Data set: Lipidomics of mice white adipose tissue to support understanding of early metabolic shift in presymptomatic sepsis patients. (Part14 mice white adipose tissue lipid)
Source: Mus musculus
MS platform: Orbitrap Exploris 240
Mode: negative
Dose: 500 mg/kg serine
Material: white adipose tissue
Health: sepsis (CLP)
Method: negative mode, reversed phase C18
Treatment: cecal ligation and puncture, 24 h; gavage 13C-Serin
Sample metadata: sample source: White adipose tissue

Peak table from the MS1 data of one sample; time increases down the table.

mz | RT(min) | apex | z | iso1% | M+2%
858.115 | 4.78 | 1.9e5 | - | - | -
961.073 | 4.78 | 1.5e5 | - | - | -
919.166 | 4.78 | 1.5e5 | - | - | -
890.091 | 4.79 | 4.1e5 | - | - | -
847.161 | 4.79 | 2.8e5 | - | - | -
881.518 | 4.80 | 7.6e5 | 1 | 50 | -
822.529 | 4.80 | 2.9e5 | 1 | 48 | -
881.061 | 4.80 | 2.7e5 | - | - | -
618.477 | 4.80 | 1.5e5 | - | - | -
984.113 | 4.80 | 1.4e5 | - | - | -
742.502 | 4.81 | 2.3e5 | - | - | -
831.502 | 4.82 | 2.2e5 | 1 | 47 | -
502.859 | 4.82 | 1.5e5 | - | - | -
590.419 | 4.83 | 6.2e5 | 1 | 36 | 9
772.512 | 4.83 | 2.9e5 | 1 | 48 | -
654.231 | 4.83 | 1.9e5 | - | - | -
656.228 | 4.83 | 1.5e5 | 1 | 33 | -
532.414 | 4.84 | 7.8e5 | 1 | 31 | 34
496.437 | 4.84 | 5.5e5 | 1 | 37 | -
559.433 | 4.84 | 4.0e5 | 1 | 36 | -
819.517 | 4.84 | 2.2e5 | 1 | 54 | -
792.517 | 4.84 | 1.7e5 | 1 | 66 | -
804.518 | 4.86 | 9.1e5 | 1 | 56 | -
610.430 | 4.86 | 5.1e5 | 1 | 41 | -
621.302 | 4.86 | 2.5e5 | 1 | 35 | 77
631.330 | 4.86 | 2.4e5 | 1 | 36 | 38
714.054 | 4.86 | 1.7e5 | 1 | 59 | 72
695.129 | 4.86 | 1.6e5 | 1 | 67 | 45
652.456 | 4.88 | 6.5e5 | 1 | 37 | 9
407.295 | 4.88 | 4.2e5 | 1 | 32 | -
872.547 | 4.88 | 1.7e5 | 1 | 51 | -
688.492 | 4.89 | 5.1e5 | - | - | -
756.518 | 4.90 | 3.2e5 | 1 | 41 | -
856.570 | 4.90 | 1.9e5 | 1 | 61 | -
938.092 | 4.92 | 3.3e5 | 1 | 78 | 92
779.115 | 4.92 | 3.2e5 | 1 | 80 | 85
806.135 | 4.92 | 2.8e5 | 1 | 56 | 52
877.113 | 4.92 | 2.7e5 | 1 | 76 | 67
572.189 | 4.92 | 1.9e5 | - | - | -
905.979 | 4.92 | 1.7e5 | 1 | 75 | 64
857.131 | 4.93 | 7.3e5 | 1 | 66 | 51
934.066 | 4.93 | 5.8e5 | 1 | 65 | 52
845.532 | 4.93 | 2.0e5 | 1 | 60 | -
948.119 | 4.93 | 1.7e5 | 1 | 73 | 53
699.095 | 4.93 | 1.5e5 | 1 | 58 | 47
806.530 | 4.94 | 5.4e5 | 1 | 48 | 15
341.049 | 4.94 | 2.0e5 | - | - | -
313.968 | 4.95 | 1.4e5 | - | - | -
678.450 | 4.97 | 3.1e5 | 1 | 43 | 11
209.834 | 4.97 | 1.8e5 | - | - | -
831.502 | 5.00 | 2.3e5 | 1 | 39 | 14
819.502 | 5.00 | 1.8e5 | 1 | 45 | -
616.434 | 5.02 | 5.3e5 | 1 | 44 | 9
566.442 | 5.02 | 4.5e5 | 1 | 34 | -
263.889 | 5.02 | 1.8e5 | - | - | -
922.559 | 5.03 | 3.5e5 | 1 | 48 | 22
261.892 | 5.04 | 2.7e5 | - | - | -
598.205 | 5.07 | 2.7e5 | 1 | 34 | 90
765.491 | 5.07 | 2.3e5 | 1 | 39 | -
893.154 | 5.07 | 1.7e5 | - | - | -
894.154 | 5.07 | 1.6e5 | - | - | -
719.534 | 5.09 | 4.6e5 | 1 | 49 | 12
796.408 | 5.09 | 3.8e5 | 1 | 49 | -
803.105 | 5.09 | 3.4e5 | 1 | 58 | 61
864.394 | 5.09 | 2.3e5 | 1 | 51 | -
849.110 | 5.09 | 1.9e5 | 1 | 78 | 74
608.233 | 5.09 | 1.6e5 | 1 | 28 | 78
895.153 | 5.09 | 1.5e5 | 1 | 58 | 26
734.437 | 5.10 | 5.4e5 | 1 | 50 | 15
700.492 | 5.10 | 2.6e5 | 1 | 43 | -
257.819 | 5.10 | 2.1e5 | - | - | -
802.423 | 5.10 | 1.6e5 | 1 | 56 | -
953.121 | 5.10 | 1.5e5 | - | - | -
588.466 | 5.11 | 3.9e5 | 1 | 41 | -
954.122 | 5.12 | 1.6e5 | 1 | 92 | 42
563.130 | 5.14 | 7.8e5 | 1 | 46 | 35
795.517 | 5.14 | 4.4e5 | 1 | 54 | 17
704.026 | 5.15 | 7.7e5 | 1 | 57 | 95
728.109 | 5.15 | 3.5e5 | 1 | 71 | 76
738.135 | 5.15 | 3.5e5 | 1 | 69 | 40
708.021 | 5.15 | 3.1e5 | 1 | 37 | -
857.518 | 5.15 | 3.0e5 | 1 | 52 | 14
667.135 | 5.15 | 2.7e5 | 1 | 68 | 45
737.545 | 5.15 | 1.7e5 | 1 | 39 | -
774.065 | 5.15 | 1.5e5 | - | - | -
822.529 | 5.16 | 4.5e5 | 1 | 53 | -
764.036 | 5.16 | 2.5e5 | 1 | 72 | 83
799.532 | 5.17 | 3.8e5 | 1 | 27 | -
831.502 | 5.17 | 3.6e5 | 1 | 51 | 15
949.506 | 5.17 | 2.3e5 | 1 | 50 | -
745.114 | 5.17 | 1.4e5 | 1 | 75 | 66
671.099 | 5.18 | 5.0e5 | 1 | 63 | 41
692.465 | 5.18 | 3.6e5 | 1 | 44 | 13
792.143 | 5.18 | 3.3e5 | 1 | 49 | 16
730.504 | 5.18 | 1.8e5 | 1 | 50 | -
768.517 | 5.18 | 1.6e5 | - | - | -
784.453 | 5.22 | 5.5e5 | 1 | 49 | 20
722.497 | 5.22 | 4.3e5 | 1 | 43 | -
761.545 | 5.22 | 1.7e5 | 1 | 49 | -
846.423 | 5.23 | 3.7e5 | 1 | 50 | -
914.410 | 5.23 | 2.3e5 | 1 | 39 | -
852.440 | 5.23 | 1.7e5 | 1 | 43 | -
215.868 | 5.24 | 4.8e5 | - | - | -
231.917 | 5.24 | 2.1e5 | - | - | -
205.840 | 5.25 | 4.4e5 | - | - | -
217.866 | 5.25 | 3.4e5 | - | - | -
229.921 | 5.25 | 2.9e5 | - | - | -
504.135 | 5.26 | 2.1e5 | 1 | 30 | -
297.047 | 5.26 | 1.9e5 | - | - | -
654.450 | 5.26 | 1.4e5 | 1 | 57 | -
229.874 | 5.27 | 2.7e5 | - | - | -
632.493 | 5.27 | 1.5e5 | - | - | -
791.144 | 5.29 | 6.2e5 | - | - | -
203.087 | 5.29 | 5.3e5 | - | - | -
700.491 | 5.29 | 4.0e5 | 1 | 36 | -
841.524 | 5.29 | 3.7e5 | 1 | 43 | -
815.141 | 5.29 | 2.7e5 | - | - | -
903.115 | 5.29 | 2.1e5 | 1 | 66 | -
203.074 | 5.29 | 1.9e5 | - | - | -
745.050 | 5.29 | 1.6e5 | - | - | -
938.043 | 5.29 | 1.5e5 | 1 | 68 | -
782.533 | 5.30 | 9.5e5 | 1 | 51 | 19
860.126 | 5.30 | 9.4e5 | - | - | -
861.111 | 5.30 | 5.9e5 | 1 | 54 | 31
870.001 | 5.30 | 4.0e5 | 1 | 60 | 48
857.518 | 5.30 | 3.5e5 | 1 | 67 | -
653.087 | 5.30 | 2.8e5 | 1 | 63 | 56
816.142 | 5.30 | 2.3e5 | - | - | -
732.519 | 5.30 | 2.2e5 | 1 | 59 | -
802.122 | 5.30 | 2.1e5 | 1 | 58 | -
817.140 | 5.30 | 2.1e5 | - | - | -
833.034 | 5.30 | 1.9e5 | 1 | 74 | 61
849.110 | 5.30 | 1.6e5 | - | - | -
239.903 | 5.30 | 1.5e5 | - | - | -
706.503 | 5.30 | 1.5e5 | - | - | -
745.549 | 5.31 | 5.8e5 | 1 | 51 | -
207.837 | 5.31 | 4.6e5 | - | - | -
868.003 | 5.31 | 3.4e5 | 1 | 75 | -
771.517 | 5.32 | 5.2e5 | 1 | 73 | 33
642.450 | 5.34 | 5.8e5 | 1 | 41 | -
749.548 | 5.35 | 3.2e5 | 1 | 29 | -
916.532 | 5.35 | 1.5e5 | 1 | 61 | -
797.533 | 5.37 | 4.5e5 | - | - | -
807.500 | 5.37 | 3.3e5 | 1 | 39 | 17
806.496 | 5.37 | 2.0e5 | - | - | -
731.176 | 5.37 | 1.4e5 | - | - | -
714.507 | 5.38 | 2.3e5 | 1 | 43 | -
768.518 | 5.38 | 1.9e5 | 1 | 47 | -
534.429 | 5.41 | 9.9e5 | 1 | 37 | 35
822.070 | 5.41 | 7.8e5 | 1 | 62 | 98
498.452 | 5.41 | 6.7e5 | 1 | 38 | 6
561.448 | 5.41 | 6.4e5 | 1 | 35 | 8
623.317 | 5.41 | 5.6e5 | 1 | 35 | 74
842.127 | 5.41 | 5.0e5 | 1 | 71 | 47
633.346 | 5.41 | 4.3e5 | 1 | 35 | 37
643.375 | 5.41 | 2.2e5 | 1 | 47 | -
956.152 | 5.41 | 1.8e5 | 1 | 88 | 79
748.513 | 5.42 | 5.6e5 | 1 | 39 | 15
835.097 | 5.42 | 5.2e5 | 1 | 59 | 25
803.105 | 5.42 | 4.7e5 | 1 | 78 | 68
659.294 | 5.42 | 3.2e5 | 1 | 36 | 92
1007.148 | 5.42 | 2.5e5 | 1 | 87 | 62
526.447 | 5.42 | 1.9e5 | 1 | 37 | -
929.131 | 5.42 | 1.7e5 | 1 | 73 | 96
796.571 | 5.42 | 1.6e5 | 1 | 45 | -
297.047 | 5.43 | 2.3e5 | - | - | -
742.481 | 5.46 | 2.7e5 | 1 | 49 | -
221.842 | 5.48 | 5.9e5 | - | - | -
824.544 | 5.49 | 4.2e5 | 1 | 51 | 17
1024.422 | 5.50 | 1.5e5 | 1 | 63 | -
925.505 | 5.51 | 7.4e5 | 1 | 56 | 18
987.475 | 5.51 | 4.7e5 | 1 | 49 | 18
1055.463 | 5.51 | 2.4e5 | 1 | 53 | 23
255.822 | 5.51 | 2.2e5 | - | - | -
973.487 | 5.51 | 1.6e5 | 1 | 57 | -
957.439 | 5.51 | 1.5e5 | 1 | 42 | -
798.528 | 5.52 | 7.8e5 | 1 | 49 | 20
256.955 | 5.52 | 6.0e5 | - | - | -
624.445 | 5.52 | 5.0e5 | 1 | 41 | 9
556.458 | 5.52 | 4.3e5 | 1 | 40 | -
729.178 | 5.52 | 3.0e5 | - | - | -
494.106 | 5.52 | 2.5e5 | - | - | -
993.492 | 5.52 | 2.4e5 | 1 | 51 | -
954.123 | 5.52 | 2.2e5 | 1 | 92 | 39
371.066 | 5.52 | 1.7e5 | - | - | -
888.061 | 5.53 | 1.0e6 | 1 | 77 | 62
546.429 | 5.53 | 3.2e5 | 1 | 38 | 26
573.448 | 5.53 | 2.3e5 | 1 | 33 | -
953.122 | 5.53 | 2.1e5 | - | - | -
915.476 | 5.53 | 1.4e5 | 1 | 53 | -
779.115 | 5.55 | 6.2e5 | 1 | 68 | 89
902.114 | 5.55 | 1.7e5 | 1 | 73 | 62
219.845 | 5.56 | 9.1e5 | - | - | -
642.450 | 5.56 | 8.2e5 | 1 | 43 | 10
857.131 | 5.56 | 7.0e5 | 1 | 77 | -
806.136 | 5.56 | 6.3e5 | 1 | 81 | 65
789.144 | 5.56 | 5.9e5 | 1 | 73 | 55
878.032 | 5.56 | 5.3e5 | 1 | 73 | 87
859.114 | 5.56 | 3.4e5 | - | - | -
860.110 | 5.56 | 3.1e5 | - | - | -
861.104 | 5.56 | 2.8e5 | 1 | 47 | 19
820.548 | 5.56 | 2.2e5 | 1 | 49 | -
730.178 | 5.56 | 2.0e5 | - | - | -
381.337 | 5.56 | 2.0e5 | 1 | 28 | -
604.435 | 5.56 | 1.8e5 | 1 | 34 | -
716.522 | 5.56 | 1.7e5 | - | - | -
510.452 | 5.56 | 1.7e5 | - | - | -
756.518 | 5.57 | 2.2e5 | - | - | -
758.533 | 5.57 | 1.7e5 | 1 | 54 | -
714.507 | 5.58 | 2.5e5 | 1 | 36 | -
502.137 | 5.59 | 3.6e5 | - | - | -
492.109 | 5.59 | 2.8e5 | 1 | 27 | -
744.494 | 5.59 | 2.3e5 | 1 | 49 | -
239.949 | 5.60 | 3.5e5 | - | - | -
760.453 | 5.61 | 6.4e5 | 1 | 44 | 16
822.423 | 5.61 | 4.4e5 | 1 | 44 | 14
225.897 | 5.61 | 3.2e5 | - | - | -
890.410 | 5.62 | 2.4e5 | 1 | 51 | -
512.166 | 5.62 | 2.1e5 | 1 | 37 | -
828.440 | 5.62 | 2.0e5 | 1 | 34 | -
842.515 | 5.62 | 1.9e5 | - | - | -
221.025 | 5.63 | 5.2e5 | - | - | -
588.180 | 5.63 | 1.4e5 | - | - | -
554.202 | 5.64 | 3.7e5 | 1 | 36 | 58
548.167 | 5.64 | 3.5e5 | 1 | 32 | 16
589.313 | 5.65 | 1.9e5 | 1 | 36 | -
590.178 | 5.65 | 1.4e5 | 1 | 41 | 50
849.110 | 5.66 | 2.5e5 | 1 | 75 | 73
956.156 | 5.66 | 2.1e5 | 1 | 70 | 67
1007.148 | 5.66 | 1.9e5 | 1 | 94 | 93
654.451 | 5.66 | 1.8e5 | 1 | 45 | -
598.209 | 5.66 | 1.6e5 | 1 | 42 | 58
1081.478 | 5.68 | 2.6e5 | 1 | 53 | 23
1019.507 | 5.68 | 2.1e5 | 1 | 74 | 28
421.226 | 5.68 | 1.8e5 | 1 | 23 | -
999.502 | 5.68 | 1.6e5 | 1 | 49 | -
1028.454 | 5.68 | 1.5e5 | 1 | 51 | -
951.520 | 5.69 | 8.5e5 | 1 | 51 | 21
1013.491 | 5.69 | 4.3e5 | 1 | 61 | 23
491.359 | 5.69 | 2.1e5 | - | - | -
1050.437 | 5.69 | 1.7e5 | 1 | 53 | -
983.454 | 5.69 | 1.5e5 | 1 | 50 | 30
833.518 | 5.70 | 5.7e5 | 1 | 45 | 15
760.491 | 5.72 | 1.0e6 | 1 | 47 | 16
786.529 | 5.72 | 1.9e5 | 1 | 41 | -
789.144 | 5.73 | 5.6e5 | 1 | 66 | 53
892.531 | 5.73 | 2.3e5 | 1 | 50 | 16
817.157 | 5.74 | 3.0e5 | 1 | 81 | 72
810.508 | 5.74 | 2.0e5 | 1 | 50 | 26
857.131 | 5.74 | 1.6e5 | 1 | 76 | 51
346.018 | 5.74 | 1.6e5 | - | - | -
863.162 | 5.75 | 5.2e5 | 1 | 75 | 58
848.039 | 5.75 | 2.6e5 | 1 | 77 | 77
829.115 | 5.75 | 2.3e5 | - | - | -
858.069 | 5.75 | 2.1e5 | 1 | 49 | 45
830.116 | 5.75 | 2.1e5 | 1 | 71 | 41
493.242 | 5.76 | 4.2e5 | 1 | 26 | -
752.544 | 5.76 | 2.9e5 | 1 | 50 | 17
747.114 | 5.76 | 1.8e5 | 1 | 53 | 26
630.450 | 5.76 | 1.6e5 | 1 | 45 | -
732.521 | 5.76 | 1.4e5 | - | - | -
909.550 | 5.78 | 2.4e5 | 1 | 53 | 17
848.544 | 5.80 | 2.0e5 | 1 | 54 | -
271.921 | 5.80 | 1.9e5 | - | - | -
730.480 | 5.81 | 5.5e5 | 1 | 48 | -
933.129 | 5.82 | 1.5e5 | 1 | 45 | 36
1007.148 | 5.83 | 5.7e5 | 1 | 78 | 77
1038.077 | 5.83 | 3.9e5 | 1 | 78 | 68
929.132 | 5.83 | 2.9e5 | 1 | 74 | 101
1028.049 | 5.83 | 2.8e5 | 1 | 96 | -
808.571 | 5.83 | 2.2e5 | - | - | -
849.111 | 5.83 | 1.9e5 | 1 | 72 | 48
1011.130 | 5.83 | 1.8e5 | 1 | 50 | 35
748.453 | 5.83 | 1.4e5 | 1 | 43 | -
733.550 | 5.84 | 1.0e6 | 1 | 43 | 14
1030.047 | 5.84 | 3.3e5 | 1 | 67 | 43
956.152 | 5.84 | 3.1e5 | 1 | 82 | 81
770.536 | 5.84 | 2.4e5 | 1 | 46 | 15
646.286 | 5.84 | 1.8e5 | 1 | 44 | 66
788.073 | 5.87 | 4.1e5 | 1 | 61 | 79
769.148 | 5.87 | 3.4e5 | 1 | 64 | 49
778.044 | 5.87 | 2.1e5 | 1 | 53 | 109
620.306 | 5.88 | 8.1e5 | 1 | 37 | -
859.534 | 5.88 | 4.7e5 | 1 | 62 | 22
798.102 | 5.88 | 1.7e5 | 1 | 61 | 51
659.284 | 5.88 | 1.5e5 | - | - | -
656.283 | 5.90 | 4.3e5 | 1 | 41 | 100
706.505 | 5.90 | 3.3e5 | 1 | 42 | 16
895.533 | 5.90 | 2.2e5 | 1 | 56 | 21
836.544 | 5.91 | 4.3e5 | 1 | 53 | 15
630.335 | 5.91 | 2.8e5 | 1 | 39 | 37
763.562 | 5.91 | 1.5e5 | 1 | 46 | -
867.538 | 5.92 | 1.1e6 | 1 | 57 | 20
622.304 | 5.92 | 4.9e5 | 1 | 35 | 20
745.501 | 5.92 | 3.6e5 | 1 | 36 | 13
660.278 | 5.92 | 1.5e5 | 1 | 39 | -
939.160 | 5.93 | 4.1e5 | 1 | 80 | 80
769.502 | 5.94 | 2.5e5 | 1 | 57 | -
796.549 | 5.95 | 2.2e5 | 1 | 54 | -
790.508 | 5.95 | 1.5e5 | 1 | 51 | 26
672.100 | 5.95 | 1.4e5 | - | - | -
671.099 | 5.96 | 1.8e5 | - | - | -
736.516 | 5.96 | 1.7e5 | - | - | -
815.141 | 5.96 | 1.5e5 | 1 | 82 | -
1271.747 | 5.96 | 1.5e5 | 1 | 76 | 35
888.061 | 5.97 | 9.8e5 | 1 | 78 | 65
806.135 | 5.97 | 9.1e5 | 1 | 75 | 54
860.118 | 5.97 | 7.1e5 | - | - | -
861.107 | 5.97 | 5.3e5 | 1 | 48 | 29
870.001 | 5.97 | 5.2e5 | 1 | 61 | 46
868.003 | 5.97 | 4.3e5 | 1 | 67 | -
732.493 | 5.98 | 2.5e5 | 1 | 46 | -
528.463 | 5.98 | 2.1e5 | 1 | 39 | -
299.002 | 6.00 | 3.1e5 | - | - | -
808.547 | 6.01 | 8.1e5 | 1 | 55 | 18
209.834 | 6.01 | 1.5e5 | - | - | -
686.476 | 6.01 | 1.4e5 | 1 | 47 | -
826.554 | 6.04 | 5.3e5 | 1 | 44 | -
668.466 | 6.05 | 9.7e5 | 1 | 45 | 14
787.509 | 6.05 | 6.1e5 | 1 | 30 | -
953.121 | 6.05 | 2.5e5 | 1 | 92 | 86
570.210 | 6.05 | 1.8e5 | 1 | 25 | 90
714.508 | 6.05 | 1.7e5 | 1 | 49 | -
210.950 | 6.06 | 6.4e5 | - | - | -
828.564 | 6.06 | 3.8e5 | 1 | 37 | -
764.524 | 6.06 | 3.0e5 | 1 | 46 | 17
580.239 | 6.06 | 1.7e5 | 1 | 34 | 61
864.071 | 6.07 | 4.8e5 | 1 | 73 | 90
746.170 | 6.07 | 4.6e5 | - | - | -
845.146 | 6.07 | 4.4e5 | 1 | 71 | 47
719.148 | 6.07 | 4.4e5 | 1 | 58 | 89
747.169 | 6.07 | 4.2e5 | 1 | 63 | -
874.099 | 6.07 | 4.0e5 | 1 | 59 | 49
892.532 | 6.07 | 2.0e5 | - | - | -
593.122 | 6.08 | 7.2e5 | - | - | -
733.522 | 6.08 | 3.0e5 | - | - | -
918.546 | 6.08 | 2.6e5 | 1 | 72 | -
854.041 | 6.08 | 2.5e5 | 1 | 68 | 89
683.172 | 6.08 | 2.0e5 | - | - | -
980.517 | 6.08 | 2.0e5 | - | - | -
833.513 | 6.08 | 1.9e5 | 1 | 40 | -
684.172 | 6.09 | 1.9e5 | - | - | -
708.519 | 6.10 | 9.0e5 | 1 | 38 | -
842.519 | 6.10 | 3.0e5 | 1 | 49 | -
1012.110 | 6.10 | 1.4e5 | - | - | -
732.520 | 6.11 | 8.6e5 | - | - | -
854.514 | 6.11 | 2.4e5 | 1 | 59 | -
1045.118 | 6.11 | 2.0e5 | - | - | -
776.498 | 6.11 | 1.8e5 | - | - | -
964.108 | 6.12 | 4.0e5 | - | - | -
832.549 | 6.12 | 3.8e5 | 1 | 56 | -
656.465 | 6.12 | 3.4e5 | - | - | -
570.473 | 6.12 | 2.8e5 | - | - | -
953.176 | 6.12 | 2.7e5 | - | - | -
991.192 | 6.12 | 2.4e5 | 1 | 78 | -
980.130 | 6.13 | 1.1e6 | 1 | 44 | 19
736.491 | 6.13 | 8.9e5 | 1 | 52 | 19
1026.113 | 6.13 | 6.2e5 | - | - | -
931.134 | 6.13 | 3.6e5 | - | - | -
998.161 | 6.13 | 3.2e5 | - | - | -
989.208 | 6.13 | 3.1e5 | 1 | 73 | -
876.575 | 6.13 | 3.0e5 | - | - | -
922.105 | 6.13 | 2.8e5 | - | - | -
995.049 | 6.13 | 2.5e5 | 1 | 81 | 51
746.505 | 6.13 | 1.6e5 | - | - | -
1060.131 | 6.13 | 1.5e5 | - | - | -
945.202 | 6.14 | 1.1e6 | 1 | 69 | -
939.159 | 6.14 | 4.9e5 | - | - | -
1019.083 | 6.14 | 4.0e5 | - | - | -
941.159 | 6.14 | 3.0e5 | 1 | 49 | -
831.547 | 6.14 | 2.8e5 | - | - | -
973.098 | 6.14 | 2.7e5 | - | - | -
921.105 | 6.14 | 2.5e5 | - | - | -
201.071 | 6.14 | 2.5e5 | - | - | -
1044.120 | 6.14 | 2.1e5 | - | - | -
778.559 | 6.14 | 1.9e5 | - | - | -
227.492 | 6.14 | 1.9e5 | - | - | -
1058.132 | 6.14 | 1.8e5 | - | - | -
618.450 | 6.14 | 1.8e5 | - | - | -
1021.081 | 6.14 | 1.7e5 | - | - | -
859.535 | 6.15 | 5.3e5 | 1 | 51 | -
203.074 | 6.15 | 4.2e5 | - | - | -
974.140 | 6.15 | 3.9e5 | 1 | 68 | -
923.105 | 6.15 | 3.9e5 | 1 | 56 | -
965.108 | 6.15 | 3.3e5 | - | - | -
921.181 | 6.15 | 3.1e5 | 1 | 68 | 43
933.133 | 6.15 | 3.0e5 | - | - | -
1005.095 | 6.15 | 1.8e5 | - | - | -
979.073 | 6.15 | 1.6e5 | - | - | -
1030.112 | 6.15 | 1.6e5 | - | - | -
655.158 | 6.15 | 1.5e5 | - | - | -
227.495 | 6.15 | 1.4e5 | - | - | -
203.087 | 6.17 | 1.0e6 | - | - | -
1027.115 | 6.17 | 6.0e5 | 1 | 77 | 48
896.152 | 6.17 | 3.3e5 | - | - | -
994.048 | 6.17 | 2.8e5 | - | - | -
902.215 | 6.17 | 2.8e5 | - | - | -
932.135 | 6.17 | 2.7e5 | - | - | -
608.245 | 6.17 | 2.3e5 | - | - | -
821.518 | 6.17 | 2.2e5 | - | - | -
